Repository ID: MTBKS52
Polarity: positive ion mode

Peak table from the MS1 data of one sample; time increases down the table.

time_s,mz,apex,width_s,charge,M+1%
1091,264.881,1.3e1,5,-,-
1091,332.884,6.3e0,5,-,-
1092,410.789,1.1e1,8,-,-
1092,511.710,5.1e0,4,-,-
1092,318.797,2.7e1,6,-,-
1092,101.509,4.1e0,6,-,-
1093,288.891,1.2e1,4,-,-
1093,100.014,9.8e0,2,-,-
1093,176.975,6.7e0,5,-,-
1093,143.159,3.0e0,3,-,-
1093,113.020,4.1e0,5,-,-
1094,145.931,3.8e1,9,-,-
1095,264.879,1.1e1,6,-,-
1095,124.962,4.1e0,4,-,-
1095,125.966,9.1e0,7,-,-
1095,100.935,8.1e0,4,-,-
1095,576.687,5.1e0,4,-,-
1095,494.821,4.1e0,5,-,-
1096,304.895,2.4e1,5,-,-
1096,391.292,7.1e0,5,-,-
1096,289.895,1.2e1,8,-,-
1096,129.957,6.1e0,5,-,-
1097,263.873,3.4e1,4,-,-
1097,100.508,1.7e1,11,-,-
1097,478.723,5.1e0,4,-,-
1097,105.972,4.1e0,3,-,-
1097,145.937,4.2e1,3,-,-
1097,109.017,3.0e0,3,-,-
1098,512.819,1.2e1,3,-,-
1098,172.961,5.1e0,4,-,-
1098,107.965,5.1e0,5,-,-
1098,101.969,3.5e0,4,-,-
1099,277.892,6.1e0,5,-,-
1099,185.993,3.0e0,2,-,-
1099,112.953,1.3e1,6,-,-
1101,187.960,8.1e0,4,-,-
1101,112.019,7.1e0,7,-,-
1101,101.008,3.0e0,3,-,-
1102,135.948,1.3e1,7,-,-
1102,158.002,1.2e1,4,-,-
1102,105.956,8.1e0,7,-,-
1102,160.973,4.1e0,3,-,-
1102,146.939,1.1e1,4,-,-
1102,509.723,1.1e1,3,-,-
1102,508.733,4.1e0,4,-,-
1103,154.966,1.5e1,4,-,-
1103,525.694,5.1e0,5,-,-
1104,420.794,7.1e0,3,-,-
1104,102.011,3.0e0,4,-,-
1105,185.983,6.1e0,3,-,-
1105,114.074,4.1e0,7,-,-
1105,241.888,1.8e1,18,-,-
1105,126.970,9.1e0,5,-,-
1105,163.105,6.1e0,3,-,-
1105,139.021,5.1e0,8,-,-
1106,217.855,7.1e0,8,-,-
1106,108.965,6.0e0,6,-,-
1106,124.968,4.1e0,3,-,-
1106,114.971,2.4e1,5,-,-
1106,137.963,1.7e1,4,-,-
1106,235.868,1.2e1,5,-,-
1107,140.992,1.5e1,5,-,-
1107,181.003,4.1e0,5,-,-
1108,410.789,9.1e0,6,-,-
1108,101.970,4.1e0,5,-,-
1108,149.043,4.1e0,4,-,-
1108,105.967,3.0e0,4,-,-
1109,451.781,6.1e0,3,-,-
1109,130.002,3.0e0,4,-,-
1110,143.959,4.3e1,8,-,-
1110,182.987,3.6e1,3,-,-
1111,111.973,1.9e1,3,-,-
1111,410.808,4.1e0,6,-,-
1111,100.935,1.0e1,7,-,-
1112,159.970,3.3e1,3,-,-
1112,111.025,9.1e0,2,-,-
1112,114.080,4.1e0,4,-,-
1113,265.878,4.1e0,5,-,-
1113,235.875,8.1e0,5,-,-
1113,305.885,6.1e0,4,-,-
1113,410.784,5.1e0,5,-,-
1113,253.850,4.1e0,5,-,-
1113,415.752,3.0e0,3,-,-
1114,135.945,2.4e1,10,-,-
1114,163.940,2.0e1,7,-,-
1114,302.903,3.0e0,3,-,-
1115,114.969,2.2e1,7,-,-
1115,101.960,8.0e0,6,-,-
1115,140.956,7.1e0,5,-,-
1116,131.932,5.1e0,4,-,-
1116,137.969,6.1e0,6,-,-
1116,217.855,6.1e0,7,-,-
1117,159.970,2.9e1,6,-,-
1117,112.958,1.0e1,7,-,-
1118,107.954,1.6e1,10,-,-
1118,246.867,2.7e1,8,-,-
1118,156.965,1.1e1,9,-,-
1118,137.977,4.1e0,3,-,-
1118,136.949,3.0e0,6,-,-
1120,128.952,4.1e1,5,-,-
1120,154.972,1.7e1,4,-,-
1120,149.958,1.1e1,3,-,-
1121,159.967,2.5e1,4,-,-
1121,131.970,7.1e0,4,-,-
1121,126.966,5.1e0,5,-,-
1121,106.992,4.1e0,3,-,-
1121,145.958,1.7e1,4,-,-
1121,149.041,5.1e0,5,-,-
1122,101.964,1.1e1,4,-,-
1122,163.945,1.6e1,4,-,-
1123,139.968,3.2e1,10,-,-
1123,130.009,4.1e0,3,-,-
1124,184.986,9.1e0,8,-,-
1124,139.963,2.5e1,10,-,-
1124,125.958,7.1e0,3,-,-
1124,114.078,4.1e0,5,-,-
1125,143.965,3.9e1,4,-,-
1125,145.929,2.6e1,3,-,-
1125,303.875,1.2e1,5,-,-
1125,163.094,6.3e0,4,-,-
1125,143.960,4.0e1,18,-,-
1125,186.958,3.7e1,5,-,-
1125,101.970,7.5e0,5,-,-
1126,159.969,2.3e1,5,-,-
1126,100.929,1.4e1,12,-,-
1127,114.969,2.0e1,5,-,-
1127,128.042,3.0e0,5,-,-
1128,138.964,4.1e0,6,-,-
1128,142.961,3.2e1,10,-,-
1129,130.966,3.9e1,9,-,-
1129,163.941,1.2e1,4,-,-
1129,125.959,3.0e0,4,-,-
1130,149.953,5.1e0,6,-,-
1130,111.032,4.1e0,4,-,-
1130,151.959,3.0e0,4,-,-
1131,263.863,1.6e1,2,-,-
1131,453.786,1.4e1,5,-,-
1131,128.028,4.1e0,4,-,-
1131,139.021,4.1e0,4,-,-
1132,241.892,1.0e1,3,-,-
1132,101.971,7.1e0,3,-,-
1132,142.967,3.4e1,9,-,-
1132,149.021,3.0e0,5,-,-
1133,143.963,3.8e1,4,-,-
1133,131.931,4.1e0,4,-,-
1133,137.969,6.1e0,4,-,-
1134,149.040,4.1e0,5,-,-
1134,146.945,1.6e1,4,-,-
1134,100.935,1.3e1,5,-,-
1135,117.937,3.2e1,16,-,-
1135,135.949,3.1e1,18,-,-
1135,156.972,9.1e0,5,-,-
1136,163.941,1.7e1,5,-,-
1137,258.887,2.6e1,10,-,-
1137,139.966,2.2e1,7,-,-
1137,186.961,3.2e1,12,-,-
1137,112.964,8.1e0,5,-,-
1138,107.951,1.9e1,11,-,-
1138,182.972,1.7e1,6,-,-
1138,140.996,7.6e0,8,-,-
1138,111.972,6.1e0,4,-,-
1139,303.877,8.1e0,3,-,-
1139,290.881,4.1e0,3,-,-
1140,128.954,4.0e1,18,1,10
1141,171.150,3.0e0,5,-,-
1141,195.915,7.1e0,9,-,-
1141,130.004,3.0e0,4,-,-
1143,137.959,4.3e0,4,-,-
1143,116.949,4.1e0,3,-,-
1143,107.001,3.0e0,3,-,-
1144,139.970,2.2e1,3,-,-
1144,118.947,4.4e1,5,-,-
1144,453.772,1.2e1,2,-,-
1144,411.782,3.0e0,3,-,-
1145,146.941,2.2e1,10,-,-
1145,163.092,7.3e0,5,-,-
1146,115.933,3.0e0,5,-,-
1147,163.940,2.0e1,6,-,-
1147,135.946,3.2e1,19,-,-
1147,107.949,1.8e1,4,-,-
1147,125.966,3.0e0,4,-,-
1148,114.969,1.5e1,6,-,-
1148,261.873,3.0e0,5,-,-
1149,297.078,6.1e0,5,-,-
1149,105.938,5.1e0,5,-,-
1150,143.964,2.8e1,9,-,-
1150,408.790,1.0e1,3,-,-
1151,118.947,4.4e1,4,-,-
1151,186.960,3.0e1,10,-,-
1151,159.968,9.4e0,3,-,-
1151,154.961,7.1e0,3,-,-
1151,262.863,7.1e0,3,-,-
1151,105.957,3.0e0,5,-,-
1152,105.932,3.2e0,4,-,-
1152,171.147,3.0e0,4,-,-
1152,143.960,2.9e1,4,-,-
1153,163.093,7.1e0,3,-,-
1155,241.885,7.7e0,4,-,-
1155,136.949,5.1e0,6,-,-
1155,142.960,2.1e1,8,-,-
